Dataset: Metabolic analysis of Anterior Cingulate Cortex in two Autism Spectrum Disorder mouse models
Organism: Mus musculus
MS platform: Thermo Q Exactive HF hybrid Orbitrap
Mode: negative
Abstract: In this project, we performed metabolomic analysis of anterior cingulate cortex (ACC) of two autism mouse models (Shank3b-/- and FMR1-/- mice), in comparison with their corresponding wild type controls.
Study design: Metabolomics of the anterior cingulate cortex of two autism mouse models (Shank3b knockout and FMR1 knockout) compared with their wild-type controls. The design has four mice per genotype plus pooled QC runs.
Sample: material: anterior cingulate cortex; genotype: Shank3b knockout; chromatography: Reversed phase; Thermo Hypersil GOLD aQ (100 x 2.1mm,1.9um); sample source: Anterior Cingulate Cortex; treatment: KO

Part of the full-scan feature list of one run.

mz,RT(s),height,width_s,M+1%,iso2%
387.8816,34,8.1e5,4,-,-
233.8678,34,7.9e5,4,-,-
235.9881,34,7.2e5,4,-,-
446.9057,34,6.0e5,4,-,-
565.8404,34,5.9e5,3,-,-
232.8701,34,4.2e5,4,-,-
218.9589,34,4.2e5,6,-,-
217.0036,34,3.6e5,34,-,-
450.8984,34,3.4e5,4,-,-
406.8905,34,2.9e5,4,-,-
432.8875,34,2.6e5,3,-,-
433.8873,34,2.4e5,4,-,-
234.9621,34,2.4e5,7,-,-
434.8853,34,2.3e5,4,-,-
405.8929,34,2.3e5,4,-,-
213.9269,34,2.1e5,3,-,-
451.8978,34,2.0e5,4,-,-
237.9512,34,1.9e5,3,-,-
169.9093,34,1.9e5,12,-,-
353.9441,34,1.7e5,4,-,-
234.8653,34,1.4e5,4,-,-
184.8962,34,1.3e5,12,-,-
393.9639,34,1.2e5,4,-,-
278.8346,34,1.2e5,8,-,-
407.8885,34,1.2e5,5,-,-
435.8829,34,1.1e5,4,-,-
229.9306,35,3.9e5,29,-,-
167.9300,35,2.1e5,10,-,-
213.9091,35,1.6e5,4,-,-
279.8324,35,1.2e5,9,-,-
115.0769,36,2.4e5,37,-,-
146.0253,38,8.8e5,22,10,-
234.9144,39,1.6e5,9,-,-
129.0926,39,1.5e5,35,-,-
204.0307,41,6.8e5,36,-,-
112.0521,41,6.7e5,22,-,-
171.0206,41,2.4e5,35,-,-
235.9120,43,2.5e5,7,-,-
236.0369,47,2.4e5,4,-,-
235.0387,47,1.4e5,4,-,-
